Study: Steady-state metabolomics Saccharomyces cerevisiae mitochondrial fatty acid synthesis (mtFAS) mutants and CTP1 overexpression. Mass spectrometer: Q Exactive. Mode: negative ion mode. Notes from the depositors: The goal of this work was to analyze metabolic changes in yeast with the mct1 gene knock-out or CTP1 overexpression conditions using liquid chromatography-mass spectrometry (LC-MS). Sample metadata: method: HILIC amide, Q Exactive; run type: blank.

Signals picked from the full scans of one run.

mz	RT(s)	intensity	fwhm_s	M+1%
332.138	450	1.8e6	1	-
239.069	450	1.8e6	2	-
227.069	450	1.8e6	7	-
235.074	450	1.7e6	7	-
81.046	450	1.7e6	3	-
318.122	450	1.6e6	5	-
268.095	450	1.6e6	7	-
215.069	450	1.5e6	7	-
277.095	450	1.5e6	7	-
209.058	450	1.5e6	5	-
282.111	450	1.5e6	5	-
253.121	450	1.5e6	4	-
162.031	450	1.5e6	11	-
280.131	450	1.5e6	1	-
280.095	450	1.4e6	3	-
344.137	450	1.4e6	1	-
267.100	450	1.4e6	5	-
108.034	450	1.4e6	7	-
203.058	450	1.4e6	3	-
173.058	450	1.4e6	3	-
270.111	450	1.3e6	1	-
263.105	450	1.2e6	2	-
330.122	450	1.2e6	1	-
216.053	450	1.2e6	7	-
228.100	450	1.2e6	6	-
221.058	450	1.2e6	3	-
218.068	450	1.2e6	7	-
268.132	450	1.2e6	6	-
319.142	450	1.2e6	2	-
202.110	450	1.1e6	2	-
346.153	450	1.1e6	2	-
307.142	450	1.1e6	2	-
266.080	450	1.1e6	2	-
183.043	450	1.1e6	4	-
320.138	450	1.1e6	2	-
80.002	450	1.0e6	3	-
265.096	450	1.0e6	7	-
296.126	450	1.0e6	4	-
265.084	450	1.0e6	2	-
371.148	450	1.0e6	2	-
292.132	450	1.0e6	3	-
321.122	450	1.0e6	2	-
307.106	450	9.9e5	2	-
308.126	450	9.9e5	1	-
201.042	450	9.7e5	7	-
256.095	450	9.7e5	2	-
214.085	450	9.6e5	3	-
92.014	450	9.5e5	2	-
135.040	450	9.5e5	5	-
149.036	450	9.4e5	8	-
265.120	450	9.4e5	7	-
236.094	450	9.4e5	4	-
197.047	450	9.2e5	8	-
203.069	450	9.2e5	2	-
306.122	450	9.1e5	8	-
242.116	450	9.0e5	2	-
309.122	450	9.0e5	6	-
292.095	450	8.9e5	7	-
281.127	450	8.9e5	4	-
289.095	450	8.9e5	5	-
251.069	450	8.5e5	7	-
288.100	450	8.4e5	2	-
254.080	450	8.2e5	6	-
283.131	450	8.0e5	1	-
228.053	450	7.9e5	3	-
212.069	450	7.8e5	6	-
256.084	450	7.8e5	7	-
204.053	450	7.6e5	6	-
261.089	450	7.6e5	8	-
174.031	450	7.6e5	8	-
229.121	450	7.6e5	3	-
253.096	450	7.5e5	11	-
298.106	450	7.5e5	12	-
242.068	450	7.3e5	8	-
306.111	450	7.2e5	2	-
207.043	450	7.1e5	2	-
310.106	450	7.0e5	2	-
269.079	450	6.9e5	7	-
259.095	450	6.9e5	13	-
315.111	450	6.8e5	6	-
292.106	450	6.3e5	3	-
220.063	450	6.2e5	8	-
147.020	450	5.9e5	3	-
255.064	450	5.8e5	2	-
342.122	450	5.8e5	4	-
116.935	451	8.4e5	3	-
224.058	451	7.9e5	7	-
192.061	451	7.2e5	12	-
162.042	451	6.6e5	11	-
163.099	451	6.4e5	10	-
169.040	451	7.2e5	7	-
116.921	451	5.9e5	1	-
194.974	451	2.1e6	2	-
180.990	451	1.4e6	3	-
84.029	451	1.1e6	13	-
248.973	451	8.5e5	2	-
109.005	451	7.8e5	6	-
239.088	451	7.3e5	9	-
111.000	451	2.4e6	2	-
174.983	451	1.8e6	2	-
100.934	451	1.4e6	2	-
244.985	451	1.3e6	2	-
230.986	451	9.1e5	3	-
166.026	451	6.4e5	7	-
139.015	451	6.1e5	3	-
153.031	451	6.1e5	4	-
85.004	452	2.2e6	2	-
163.026	452	1.1e6	4	-
123.032	452	9.9e5	9	-
125.000	452	8.3e5	2	-
148.027	452	6.6e5	2	-
112.004	452	6.2e5	2	-
122.000	452	1.0e6	2	-
93.021	452	2.4e6	2	-
82.041	452	1.6e6	1	-
110.000	452	1.6e6	2	-
112.016	452	1.3e6	2	-
137.011	452	1.1e6	1	-
121.016	452	9.8e5	4	-
151.026	452	9.1e5	2	-
96.021	452	8.1e5	2	-
126.031	452	7.9e5	3	-
127.015	452	7.7e5	4	-
161.011	452	7.4e5	2	-
194.989	452	6.1e5	2	-
106.045	453	2.2e6	2	-
132.021	453	1.8e6	8	-
130.046	453	1.1e6	2	-
116.935	453	6.1e5	1	-
140.026	454	1.3e6	1	-
165.021	454	1.1e6	1	-
184.027	454	7.9e5	1	-
166.016	454	6.9e5	1	-
191.037	454	6.5e5	2	-
103.017	454	6.4e5	6	-
168.021	454	6.3e5	1	-
192.032	454	6.2e5	1	-
129.034	454	6.0e5	4	-
128.013	454	6.0e5	2	-
112.986	456	2.5e6	2	-
94.005	456	1.9e6	2	-
110.000	456	8.0e5	2	-
279.111	456	8.4e5	2	-
291.111	456	6.9e5	2	-
305.127	456	6.0e5	2	-
110.036	458	3.2e6	2	-
117.929	458	3.1e6	3	-
108.021	458	2.9e6	2	-
137.011	458	2.5e6	4	-
174.983	458	2.4e6	2	-
118.005	458	2.3e6	2	-
118.016	458	2.1e6	2	-
112.016	458	2.1e6	1	-
110.000	458	2.0e6	1	-
97.005	458	1.9e6	2	-
100.934	458	1.9e6	2	-
136.015	458	1.8e6	2	-
180.990	458	1.8e6	2	-
111.020	458	1.7e6	2	-
248.973	458	1.7e6	2	-
121.016	458	1.5e6	2	-
151.026	458	1.5e6	2	-
136.027	458	1.5e6	4	-
122.000	458	1.4e6	2	-
114.934	458	1.4e6	3	-
133.016	458	1.4e6	2	-
82.041	458	1.4e6	1	-
138.031	458	1.3e6	2	-
99.020	458	1.3e6	2	-
123.032	458	1.2e6	2	-
149.011	458	1.2e6	2	-
132.032	458	1.2e6	2	-
176.022	458	1.1e6	4	-
236.979	458	1.1e6	2	-
109.016	458	1.1e6	1	-
160.027	458	1.1e6	2	-
134.000	458	1.1e6	2	-
161.022	458	1.1e6	1	-
152.010	458	1.0e6	2	-
125.000	458	1.0e6	2	-
137.995	458	9.8e5	1	-
161.011	458	9.7e5	2	-
162.006	458	9.6e5	1	-
121.005	458	9.6e5	2	-
96.960	458	9.6e5	14	-
96.021	458	9.6e5	2	-
148.016	458	9.5e5	2	-
113.000	458	9.4e5	2	-
166.026	458	9.2e5	2	-
137.000	458	9.1e5	2	-
112.004	458	9.1e5	1	-
96.009	458	8.9e5	2	-
126.031	458	8.8e5	2	-
158.939	458	8.6e5	2	-
139.015	458	8.5e5	3	-
190.037	458	8.5e5	2	-
148.027	458	8.4e5	3	-
109.005	458	8.1e5	2	-
146.011	458	7.9e5	1	-
150.042	458	7.7e5	4	-
164.010	458	7.5e5	3	-
194.974	458	7.5e5	3	-
163.052	458	7.5e5	2	-
164.022	458	7.4e5	1	-
127.015	458	7.3e5	2	-
202.037	458	6.8e5	2	-
88.001	458	6.7e5	2	-
118.993	458	6.6e5	2	-
149.995	458	6.5e5	1	-
165.006	458	6.5e5	1	-
179.021	458	6.4e5	2	-
178.037	458	6.2e5	1	-
144.032	458	6.1e5	2	-
191.021	458	6.1e5	4	-
134.011	458	5.9e5	3	-
97.913	458	8.4e5	4	-
111.000	458	3.4e6	2	-
130.993	458	2.1e6	2	-
244.985	458	1.2e6	2	-
110.000	458	1.1e6	1	-
82.030	458	8.8e5	1	-
194.989	458	8.0e5	2	-
162.983	458	6.7e5	1	-
135.971	458	5.9e5	2	-
230.986	458	1.2e6	2	-
82.041	458	9.4e5	1	-
122.025	458	6.4e5	2	-
79.940	459	1.3e6	2	-
95.920	459	6.6e5	4	-
93.021	459	3.0e6	1	-
118.016	459	1.5e6	1	-
97.005	459	1.4e6	1	-
110.000	459	1.4e6	1	-
112.016	459	1.3e6	1	-
122.000	459	1.1e6	1	-
123.032	459	9.2e5	2	-
121.016	459	8.1e5	2	-
125.000	459	7.4e5	1	-
82.041	459	7.1e5	1	-
122.025	460	6.9e5	2	-
238.085	461	1.2e6	1	-
158.939	461	1.2e6	2	-
99.020	461	1.1e6	2	-
104.026	461	8.7e5	3	-
198.079	461	3.2e6	3	-
225.090	461	3.0e6	2	8
237.089	461	2.4e6	2	11
184.063	461	2.3e6	2	-
124.052	461	2.3e6	4	-
175.063	461	2.3e6	4	-
191.058	461	2.3e6	3	-
252.100	461	2.1e6	1	-
210.079	461	2.1e6	3	-
116.935	461	2.1e6	1	-
196.063	461	1.9e6	2	-
211.074	461	1.8e6	2	-
169.052	461	1.8e6	3	-
200.094	461	1.7e6	3	13
82.041	461	1.6e6	1	-
135.068	461	1.4e6	2	-
223.074	461	1.3e6	2	-
174.079	461	1.2e6	3	-
199.074	461	1.2e6	2	-
82.030	461	1.1e6	2	-
214.074	461	1.1e6	3	-
148.063	461	1.1e6	2	-
239.105	461	1.1e6	3	-
108.057	461	1.1e6	4	-
227.105	461	1.1e6	3	-
178.099	461	1.0e6	3	-
264.100	461	1.0e6	2	-
135.945	461	1.0e6	1	-
162.079	461	9.8e5	2	-
134.060	461	9.6e5	2	-
205.073	461	9.4e5	3	-
266.116	461	8.8e5	2	-
160.063	461	8.8e5	3	-
125.036	461	8.5e5	4	-
181.052	461	7.7e5	2	-
151.052	461	7.6e5	4	-
201.090	461	7.5e5	2	-
226.085	461	7.1e5	1	-
166.062	461	6.8e5	4	-
204.089	461	6.7e5	3	-
96.021	461	6.2e5	3	-
229.084	461	6.1e5	3	-
140.047	461	6.1e5	4	-
240.100	461	6.0e5	2	-
95.025	461	2.3e6	4	-
161.084	461	2.0e6	3	-
156.057	461	1.6e6	3	-
244.985	461	1.2e6	2	-
196.025	461	1.2e6	1	-
188.094	461	1.2e6	3	-
202.074	461	1.1e6	4	-
106.046	461	9.7e5	2	-
138.020	461	9.1e5	2	-
236.979	461	7.6e5	2	-
191.094	461	7.5e5	4	-
230.105	461	7.5e5	3	-
151.013	461	6.9e5	1	-
241.084	461	6.8e5	2	-
146.966	461	6.7e5	2	-
119.062	461	6.6e5	4	-
215.105	461	6.0e5	3	-
316.948	461	2.9e6	1	-
85.004	461	2.3e6	8	-
111.000	461	2.2e6	2	-
100.934	461	2.0e6	2	-
180.973	461	1.7e6	1	-
114.020	461	1.7e6	7	-
174.983	461	1.4e6	2	-
384.935	461	1.4e6	1	-
106.045	461	1.4e6	2	-
127.002	461	1.1e6	2	-
262.976	461	1.1e6	1	-
452.923	461	1.1e6	1	-
248.973	461	1.1e6	2	-
478.192	461	1.1e6	2	-
330.963	461	1.0e6	1	-
103.015	461	7.7e5	2	-
520.910	461	7.4e5	1	-
165.078	461	6.0e5	4	-
144.057	462	3.2e6	3	11
136.052	462	2.7e6	4	-
150.068	462	2.5e6	4	9
146.073	462	2.4e6	3	-
183.068	462	2.3e6	3	-
173.083	462	2.3e6	3	11
96.057	462	1.8e6	3	-
189.078	462	1.8e6	4	-
121.041	462	1.6e6	4	-
185.083	462	1.6e6	3	-
160.052	462	1.5e6	4	-
187.063	462	1.5e6	4	-
212.094	462	1.4e6	3	-
177.078	462	1.4e6	4	-
216.089	462	1.2e6	3	-
201.078	462	1.1e6	3	-
176.083	462	1.0e6	3	-
224.094	462	1.0e6	3	-
81.046	462	9.8e5	2	-
203.094	462	9.6e5	3	-
228.089	462	8.4e5	4	-
251.105	462	8.4e5	3	-
190.074	462	8.4e5	3	-
138.068	462	8.3e5	4	-
199.063	462	8.0e5	3	-
135.057	462	7.2e5	4	-
197.083	462	7.0e5	3	-
217.109	462	6.8e5	2	-
215.094	462	6.4e5	3	-
243.100	462	6.1e5	3	-
170.073	462	5.9e5	2	-
222.079	462	5.9e5	3	-
105.046	462	2.7e6	4	-
162.068	462	1.6e6	4	-
164.083	462	1.0e6	4	-
174.067	462	9.6e5	4	-
158.073	462	7.4e5	4	-
384.178	462	7.3e5	2	-
552.279	462	6.2e5	2	-
123.057	463	1.7e6	4	-
134.073	463	1.2e6	4	-
101.000	463	6.3e5	3	-
235.926	463	5.8e5	2	-
111.000	463	2.1e6	1	8
182.989	463	1.4e6	2	-
174.983	463	9.8e5	2	-
98.025	463	8.7e5	4	-
248.973	463	7.9e5	2	-
244.986	463	7.6e5	1	-
144.924	463	7.0e5	1	-
190.929	464	1.0e6	2	-
96.960	464	8.9e5	3	-
143.939	464	8.1e5	2	-
111.000	465	1.8e6	1	-
99.926	465	1.1e6	3	-
180.990	465	9.1e5	4	-
230.986	465	5.9e5	3	-
146.939	465	1.8e6	1	-
102.949	465	9.4e5	1	-
130.932	465	8.1e5	4	-
205.937	465	5.8e5	2	-
182.989	466	8.7e5	2	-
144.924	466	6.1e5	2	-
111.000	466	1.9e6	1	-
100.934	466	2.9e6	2	-
219.992	466	2.4e6	2	-
248.973	466	9.9e5	3	-
174.983	466	9.2e5	3	-
130.993	466	7.0e5	3	-
95.917	467	9.5e5	2	-
114.937	468	1.1e6	2	-
119.035	468	1.2e6	4	-
116.921	468	1.1e6	3	-
182.989	468	1.1e6	3	-
144.924	468	8.6e5	1	-
130.993	468	8.4e5	3	-
244.985	468	6.9e5	3	-
